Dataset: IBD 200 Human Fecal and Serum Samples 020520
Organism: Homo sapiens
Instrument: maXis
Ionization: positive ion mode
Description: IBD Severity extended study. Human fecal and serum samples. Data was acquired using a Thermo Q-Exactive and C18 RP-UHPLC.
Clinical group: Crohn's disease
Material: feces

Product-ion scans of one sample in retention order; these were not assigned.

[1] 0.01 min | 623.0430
331.952:9.2, 351.960:8.6, 353.957:6.1, 393.969:17.6, 413.974:13.1, 415.972:11.9,
455.987:16.4, 475.994:17.0, 477.988:33.8, 540.005:100.0, 541.008:11.0, 558.017:35.3

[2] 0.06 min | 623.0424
331.952:7.3, 393.969:14.1, 413.978:10.4, 415.971:11.1, 455.985:16.1, 475.992:21.3,
477.990:33.8, 540.006:100.0, 541.008:12.0, 558.018:30.0

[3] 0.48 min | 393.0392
110.974:6.1, 128.985:3.3, 138.970:9.8, 146.995:1.6, 156.979:100.0, 157.982:2.4,
158.980:1.6, 174.990:85.8, 175.993:2.9, 193.000:50.9, 194.006:2.6, 211.010:7.3,
256.995:3.6, 275.005:16.9, 293.016:9.7, 294.019:1.8

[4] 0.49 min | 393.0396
56.964:1.2, 110.974:8.4, 128.984:5.0, 138.969:14.6, 146.995:1.8, 156.979:100.0,
157.982:5.0, 174.990:91.9, 175.994:4.0, 176.994:2.4, 193.000:59.1, 194.005:3.4,
211.011:6.6, 256.997:2.5, 275.005:15.6, 276.011:1.5, 293.015:5.7

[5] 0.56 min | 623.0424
331.950:8.5, 351.958:6.6, 393.968:17.6, 413.976:8.1, 415.971:8.7, 455.988:15.3,
457.983:4.5, 475.992:16.3, 477.988:38.0, 478.981:5.1, 540.005:100.0, 541.010:11.2,
558.017:28.9

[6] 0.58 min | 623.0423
331.953:6.4, 393.971:18.3, 413.976:9.0, 415.971:13.4, 455.984:16.4, 457.981:5.6,
475.992:19.7, 477.989:36.1, 540.006:100.0, 541.008:14.9, 558.017:31.7

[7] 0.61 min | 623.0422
331.952:7.4, 351.959:7.6, 393.969:18.0, 413.975:12.8, 415.970:12.1, 455.984:18.3,
457.986:5.1, 475.994:20.1, 477.989:41.3, 478.994:5.3, 540.005:100.0, 541.010:10.7,
558.016:31.2

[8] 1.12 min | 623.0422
331.954:6.9, 351.956:6.4, 393.971:20.4, 413.975:12.9, 415.973:12.0, 455.985:15.2,
457.982:4.7, 475.994:15.1, 477.989:36.8, 540.005:100.0, 541.007:11.8, 558.017:31.9

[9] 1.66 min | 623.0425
331.955:5.9, 351.961:4.8, 353.952:4.5, 393.969:18.2, 413.975:11.0, 415.972:12.9,
455.984:12.0, 457.982:6.0, 475.992:18.1, 477.988:37.7, 478.991:5.4, 540.006:100.0,
541.008:13.0, 558.016:33.0

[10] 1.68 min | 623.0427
289.940:5.5, 331.951:8.2, 351.959:6.4, 353.953:4.8, 393.972:18.6, 413.976:9.2,
415.972:12.8, 455.990:16.5, 457.981:4.5, 475.994:14.3, 477.989:33.7, 478.982:4.9,
540.005:100.0, 541.008:12.9, 558.016:30.2

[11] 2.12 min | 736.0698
115.034:14.5, 376.527:5.2, 644.010:100.0, 645.015:10.2

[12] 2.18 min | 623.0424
289.942:5.2, 331.953:9.6, 351.960:5.1, 393.969:15.1, 413.976:15.6, 415.969:13.7,
455.989:12.4, 457.982:6.8, 475.994:16.3, 477.989:39.3, 478.994:5.2, 540.006:100.0,
541.007:12.5, 558.018:27.3

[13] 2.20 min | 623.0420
331.953:5.1, 351.960:5.9, 393.969:19.8, 413.976:12.0, 415.971:12.7, 455.987:21.0,
457.983:4.9, 475.993:19.8, 477.990:37.9, 540.006:100.0, 541.008:12.3, 558.018:34.3,
559.019:4.9

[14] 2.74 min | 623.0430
331.952:10.1, 351.962:7.7, 353.953:6.1, 373.965:4.8, 393.973:16.3, 413.976:14.3,
415.969:15.2, 455.986:17.6, 457.981:9.3, 475.994:16.6, 477.989:33.8, 540.006:100.0,
541.005:10.9, 558.017:24.8, 559.024:5.5

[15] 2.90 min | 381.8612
70.065:11.0, 74.061:6.6, 86.096:18.2, 110.070:72.6, 111.076:8.3, 112.085:10.4,
117.062:13.7, 120.080:15.0, 127.051:10.3, 129.101:6.2, 136.073:7.5, 138.053:6.2,
145.059:8.9, 156.075:100.0, 172.071:9.1, 201.084:8.1, 221.132:5.8, 223.152:5.9,
224.058:6.3, 287.143:6.0, 341.218:6.0, 375.167:8.7

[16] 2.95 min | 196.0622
65.037:4.1, 80.049:69.6, 81.031:5.1, 92.046:3.8, 107.046:5.0, 108.042:100.0,
116.928:5.1, 120.953:5.3, 135.042:4.7, 136.039:26.8, 154.055:4.9

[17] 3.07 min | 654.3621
70.063:7.0, 75.045:4.6, 126.051:3.9, 171.111:6.7, 183.149:4.0, 199.107:12.1,
204.086:7.9, 413.244:6.0, 480.284:3.9, 524.046:3.6, 530.796:8.8, 531.290:4.1,
572.313:10.2, 572.814:7.5, 581.321:100.0, 581.824:51.1, 582.328:22.7, 582.825:6.1,
598.340:3.5, 622.030:3.7, 651.342:3.5, 654.363:5.8

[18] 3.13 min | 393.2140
70.064:22.3, 84.078:17.3, 86.097:100.0, 112.077:20.9, 120.080:42.9, 136.072:28.6,
168.044:17.0, 172.073:22.8, 182.079:20.6, 185.170:16.2, 216.088:51.7, 217.087:25.8,
218.112:18.4, 229.095:17.9, 240.084:27.2, 246.099:31.9, 249.135:18.4, 281.047:17.6,
285.171:16.5, 290.984:16.2, 307.951:16.8

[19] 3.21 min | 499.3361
84.082:1.5, 112.109:2.2, 120.077:1.3, 132.959:1.3, 149.058:6.7, 197.130:2.4,
206.116:100.0, 207.119:14.3, 208.120:1.6, 215.136:2.4, 231.025:1.2, 277.190:61.7,
278.192:13.8, 317.017:1.2, 482.319:1.6, 499.331:4.3

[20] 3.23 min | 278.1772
72.081:9.6, 92.049:47.9, 93.057:5.8, 95.060:9.6, 107.048:12.5, 108.043:79.4,
109.046:4.6, 120.079:53.5, 122.070:15.1, 124.085:100.0, 131.127:7.0, 156.009:59.7,
186.032:41.6, 204.042:63.1, 205.046:6.3, 212.943:6.5, 213.112:14.8, 225.090:5.5,
230.955:5.2, 253.087:6.1, 260.127:4.9, 267.097:4.7

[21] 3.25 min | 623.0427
289.940:5.0, 331.953:9.4, 351.959:8.2, 353.956:4.9, 393.969:20.6, 413.978:11.2,
415.970:13.3, 455.988:19.7, 457.978:5.8, 475.991:17.1, 477.990:35.9, 478.984:4.6,
540.007:100.0, 541.005:8.6, 558.017:32.0

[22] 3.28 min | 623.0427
331.953:10.3, 393.970:18.7, 413.978:14.3, 415.971:11.9, 455.987:20.5, 475.992:17.8,
477.989:35.5, 540.006:100.0, 541.011:11.1, 558.015:30.6

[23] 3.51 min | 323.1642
68.051:3.4, 81.055:3.2, 96.081:10.3, 106.063:3.6, 122.060:3.0, 124.074:26.4,
125.079:2.8, 130.084:1.7, 136.074:77.7, 137.077:7.5, 140.070:2.3, 164.069:100.0,
165.072:7.1, 166.067:2.6, 182.080:8.8, 205.014:2.1, 209.039:2.1, 223.028:4.0,
232.129:2.6, 235.008:2.1, 241.036:1.9, 321.078:1.8

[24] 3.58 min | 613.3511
149.014:62.8, 171.156:97.9, 199.179:94.7, 241.156:100.0, 243.154:67.0, 339.172:85.1,
503.168:74.5, 533.212:62.8

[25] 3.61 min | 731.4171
115.037:31.6, 591.233:34.2, 602.025:34.2, 644.005:100.0

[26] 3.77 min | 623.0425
289.943:5.1, 331.952:9.3, 333.948:4.6, 351.963:5.2, 393.970:17.8, 413.977:11.5,
415.972:12.1, 455.988:16.5, 457.983:6.4, 475.994:18.6, 477.988:39.2, 478.989:5.7,
540.006:100.0, 541.010:10.7, 558.016:30.1

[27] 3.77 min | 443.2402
86.096:40.6, 114.100:40.6, 131.126:51.1, 132.102:37.9, 180.101:37.4, 185.164:81.3,
192.093:31.9, 199.146:36.3, 199.183:36.3, 213.156:100.0, 260.122:56.6, 267.101:45.1,
276.133:37.9, 285.118:52.7, 295.102:41.8, 384.191:46.1, 403.088:33.5, 426.203:33.0,
440.223:66.5, 441.269:43.4

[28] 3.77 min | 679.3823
206.116:12.7, 277.192:6.3, 293.184:3.2, 457.226:3.0, 464.191:3.4, 474.258:2.6,
614.823:3.8, 679.373:100.0

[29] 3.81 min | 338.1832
81.058:3.1, 96.079:5.9, 117.919:2.4, 124.074:11.8, 136.074:67.2, 137.059:3.1,
137.076:3.8, 164.069:100.0, 165.073:11.7, 182.078:12.8, 276.888:2.5, 312.915:4.4

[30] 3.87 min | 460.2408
84.080:10.4, 124.074:6.0, 130.085:6.3, 137.057:16.1, 164.072:6.5, 177.054:7.1,
194.939:7.1, 214.917:5.8, 221.079:100.0, 222.084:21.2, 398.285:5.0

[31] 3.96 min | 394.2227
86.096:14.6, 107.048:6.8, 120.079:8.7, 124.075:19.1, 138.092:3.9, 170.970:3.9,
180.100:100.0, 292.904:3.6, 302.896:4.7, 303.167:12.8, 373.961:3.6

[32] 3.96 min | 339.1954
79.055:3.2, 88.952:2.7, 91.053:3.1, 124.048:3.4, 124.074:19.8, 136.075:100.0,
137.080:9.7, 164.069:94.6, 165.072:11.9, 166.075:3.5, 182.081:11.4, 244.919:5.7

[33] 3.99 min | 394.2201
86.097:12.2, 124.075:12.0, 162.090:3.9, 180.101:100.0, 242.070:5.8, 303.178:3.9,
379.148:5.0

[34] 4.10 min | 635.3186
86.096:11.4, 170.128:3.3, 231.054:3.3, 272.163:3.5, 343.163:100.0, 344.167:27.1,
345.166:4.6, 467.242:6.3, 510.221:6.5, 511.226:9.7

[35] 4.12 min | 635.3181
171.113:6.9, 319.128:5.5, 343.164:100.0, 344.166:29.0, 444.931:4.7, 466.194:5.6,
466.234:6.8, 506.256:7.1, 510.237:6.1, 511.234:10.6, 635.314:26.5

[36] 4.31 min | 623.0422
287.945:4.5, 331.951:11.5, 343.162:5.6, 351.962:6.4, 393.969:20.7, 395.966:4.8,
413.977:15.2, 415.969:9.7, 455.987:17.7, 457.982:8.6, 466.233:25.2, 467.240:13.7,
468.245:7.8, 475.994:21.5, 477.988:33.1, 478.985:4.8, 540.006:100.0, 541.012:12.7,
558.018:36.9, 559.021:6.6, 591.318:7.4

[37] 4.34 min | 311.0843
80.046:4.7, 82.030:2.2, 92.048:39.5, 108.044:56.7, 109.048:5.2, 110.033:2.4,
110.059:2.3, 124.023:2.9, 124.051:3.8, 125.058:5.8, 127.048:6.7, 141.053:6.4,
154.062:11.7, 155.067:10.3, 156.010:22.8, 156.075:100.0, 157.077:9.4, 173.054:11.3,
218.022:8.1, 230.082:4.4, 245.103:3.8, 311.080:5.0

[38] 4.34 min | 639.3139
86.096:2.8, 190.088:3.3, 226.118:4.3, 229.153:5.1, 333.152:4.4, 345.143:100.0,
346.145:14.6, 347.153:7.1, 355.176:3.8, 454.167:3.0, 470.223:6.4, 471.233:2.7,
514.220:6.2, 602.021:5.2, 622.032:3.2, 639.305:11.7

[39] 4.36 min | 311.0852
65.039:5.2, 92.049:43.6, 93.054:3.6, 108.043:57.0, 109.046:4.9, 110.059:3.2,
124.049:3.8, 125.058:4.8, 126.064:3.6, 127.047:5.2, 139.039:2.5, 140.043:2.6,
141.052:6.8, 154.059:11.4, 155.066:6.5, 156.010:24.0, 156.075:100.0, 157.077:7.0,
173.058:11.3, 218.023:4.2, 230.079:3.9, 245.102:5.9

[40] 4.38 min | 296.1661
79.054:6.4, 96.081:26.3, 106.063:9.1, 108.079:6.3, 110.058:20.3, 124.005:6.3,
124.074:100.0, 125.083:51.1, 126.085:8.3, 136.074:9.8, 164.068:43.5, 211.122:10.3,
212.126:11.2, 225.137:21.1, 232.931:7.2, 250.936:6.9, 269.127:7.3, 271.146:8.3,
284.144:12.3, 285.158:37.2, 286.167:10.8

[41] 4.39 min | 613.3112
126.089:4.4, 166.087:4.3, 180.097:4.1, 202.079:12.7, 280.152:3.6, 313.151:20.3,
321.159:6.1, 322.166:6.5, 325.157:15.8, 327.172:4.7, 343.163:6.4, 365.147:100.0,
366.154:25.2, 367.161:5.2, 446.244:10.1, 467.225:5.1, 489.233:6.0, 490.227:27.8,
491.235:9.6, 492.241:3.6, 506.203:5.4, 569.305:5.1

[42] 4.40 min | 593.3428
343.164:100.0, 344.171:68.3, 345.174:14.1, 346.177:1.4, 466.233:7.5, 467.239:7.0,
468.248:15.5, 469.255:11.0, 470.259:2.8, 591.318:17.9

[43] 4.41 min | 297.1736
81.057:11.6, 83.084:26.2, 110.058:33.6, 120.078:7.2, 121.086:6.1, 124.074:100.0,
125.080:42.0, 126.089:37.5, 136.075:17.2, 164.070:34.5, 180.099:12.9, 187.091:8.3,
211.122:11.2, 212.126:6.8, 225.139:17.2, 269.129:6.5, 270.135:12.0, 271.142:6.9,
283.140:19.2, 284.144:15.2, 285.159:92.6, 286.161:14.5

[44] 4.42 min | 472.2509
124.079:6.2, 127.041:5.9, 168.060:5.5, 174.090:6.4, 180.100:100.0, 181.108:11.6,
303.170:27.3, 304.175:6.7, 344.173:5.8, 345.141:8.2, 345.177:6.2, 347.160:23.7,
381.125:5.8, 470.312:6.6

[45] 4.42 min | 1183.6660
591.318:100.0, 592.321:38.3, 593.331:31.6, 594.337:9.4, 595.338:2.8

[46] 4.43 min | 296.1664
83.085:28.3, 96.080:8.5, 106.064:6.4, 110.059:32.5, 124.074:100.0, 125.082:73.0,
126.089:21.3, 136.074:16.7, 164.068:19.3, 166.087:7.2, 180.100:14.1, 211.121:27.3,
212.127:15.0, 225.135:9.1, 239.157:7.0, 269.128:9.0, 270.134:7.2, 271.144:9.5,
279.151:6.3, 283.140:8.2, 285.159:71.4, 286.161:11.8

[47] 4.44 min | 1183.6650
591.318:100.0, 591.533:1.5, 592.321:30.7, 593.329:28.4, 594.331:6.2, 595.344:8.3,
596.348:1.5

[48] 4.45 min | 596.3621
126.090:1.7, 166.085:1.5, 180.100:1.2, 271.143:1.6, 285.158:1.3, 325.152:1.1,
343.164:41.1, 344.171:100.0, 345.177:49.8, 346.181:8.1, 347.185:1.2, 468.249:18.4,
469.255:17.9, 470.264:60.0, 471.268:15.4, 472.270:3.0, 593.333:29.6, 594.336:13.2

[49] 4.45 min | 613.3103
116.071:4.0, 190.080:4.2, 202.082:20.7, 313.153:5.6, 321.158:10.0, 325.156:13.9,
326.149:4.5, 327.163:4.9, 343.160:7.8, 344.173:5.8, 345.179:5.6, 365.147:100.0,
366.151:34.0, 367.163:13.2, 368.165:4.7, 401.143:4.1, 402.153:4.0, 490.225:29.6,
491.234:14.2, 492.250:13.5, 504.206:4.3, 508.944:5.0

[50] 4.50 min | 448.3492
81.033:1.0, 100.075:4.4, 110.059:1.1, 128.069:34.4, 129.073:2.4, 140.106:2.6,
147.116:1.4, 156.100:3.0, 161.131:6.0, 255.209:4.0, 256.213:1.0, 273.220:5.9,
274.224:1.4, 412.322:1.2, 430.331:100.0, 431.334:33.8, 432.338:4.9

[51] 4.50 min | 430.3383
81.032:10.9, 82.065:4.6, 97.053:5.0, 100.075:21.3, 109.103:5.5, 110.061:4.8,
119.083:5.0, 121.099:5.7, 128.069:100.0, 129.072:7.1, 140.105:15.9, 147.117:5.7,
156.101:14.3, 159.119:4.3, 161.132:20.9, 163.109:5.1, 175.146:2.9, 199.147:3.2,
255.208:15.8, 265.004:2.9, 273.219:16.7, 412.311:3.1

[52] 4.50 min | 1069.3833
237.108:5.3, 430.332:100.0, 431.290:4.5, 431.333:40.1, 448.344:20.7, 449.340:13.5,
1066.516:5.1

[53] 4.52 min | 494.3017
396.325:51.9, 397.329:13.8, 398.339:3.0, 414.336:100.0, 415.339:35.2, 416.344:2.6,
494.295:9.9

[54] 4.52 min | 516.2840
84.079:2.0, 130.067:3.1, 130.085:2.3, 147.076:2.2, 319.666:1.9, 368.327:2.1,
369.331:2.2, 394.323:2.5, 396.326:100.0, 397.327:32.7, 398.333:4.7, 404.831:2.1,
412.316:2.7, 418.311:3.0, 434.299:2.0, 436.011:2.0

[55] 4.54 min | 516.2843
107.086:2.3, 213.104:2.1, 396.325:100.0, 397.330:36.6, 413.249:3.0, 514.253:2.8

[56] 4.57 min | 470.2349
135.065:5.5, 145.103:5.8, 162.092:5.7, 299.138:6.7, 334.880:6.2, 345.143:100.0,
346.147:29.5, 347.147:10.0, 375.187:6.6

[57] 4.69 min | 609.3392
124.075:3.6, 168.098:3.4, 180.100:100.0, 181.104:15.6, 182.081:7.1, 301.154:5.9,
303.168:92.2, 304.169:18.1, 357.177:10.7, 358.188:19.7, 359.196:11.0, 401.706:3.7,
483.266:6.8, 484.245:8.8, 510.531:3.4, 588.289:3.2, 607.279:3.3, 607.344:5.6

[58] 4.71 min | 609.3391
124.075:10.6, 180.100:100.0, 181.104:6.9, 182.079:10.6, 182.109:2.2, 278.901:1.7,
285.132:1.6, 287.133:3.6, 301.155:3.6, 303.169:49.2, 304.171:12.4, 305.141:2.0,
317.146:7.1, 320.885:1.6, 357.181:4.3, 358.188:13.8, 359.183:3.5, 465.232:1.8,
466.236:1.6, 483.278:1.7, 484.246:5.6, 606.333:2.3

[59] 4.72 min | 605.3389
110.070:5.3, 180.100:100.0, 181.106:7.3, 301.151:7.9, 303.169:67.5, 317.152:9.1,
357.180:20.8, 358.185:32.8, 359.189:6.4, 372.991:6.1, 425.140:5.3, 465.224:6.4,
465.659:5.1, 468.238:5.6, 480.253:6.5, 481.232:4.9, 484.254:7.0, 603.303:4.9

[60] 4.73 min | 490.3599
117.068:4.6, 130.998:4.9, 135.078:25.2, 136.081:5.0, 147.080:24.3, 147.116:8.9,
149.094:30.6, 161.132:32.2, 180.102:4.8, 213.160:5.9, 255.209:40.7, 256.217:12.1,
273.219:100.0, 274.225:13.4, 383.291:15.9, 384.301:4.8, 395.297:6.0, 412.321:27.2,
413.320:14.0, 443.307:11.4, 444.310:6.3, 488.335:6.7

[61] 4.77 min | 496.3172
161.136:5.4, 346.107:6.6, 380.331:100.0, 381.332:17.1, 398.346:10.2, 416.349:9.8

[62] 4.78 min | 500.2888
117.997:3.6, 125.077:3.2, 131.002:4.7, 162.112:3.2, 293.226:2.8, 345.143:8.3,
363.156:7.0, 367.945:2.9, 380.330:100.0, 381.333:36.3, 382.341:8.7

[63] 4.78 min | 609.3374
124.074:4.2, 164.065:2.7, 180.101:100.0, 181.104:15.4, 182.079:5.4, 287.139:5.3,
301.157:3.6, 303.168:58.3, 304.173:6.5, 317.151:6.7, 372.001:2.6, 445.216:2.3,
484.247:7.4, 485.241:7.6, 589.299:2.3
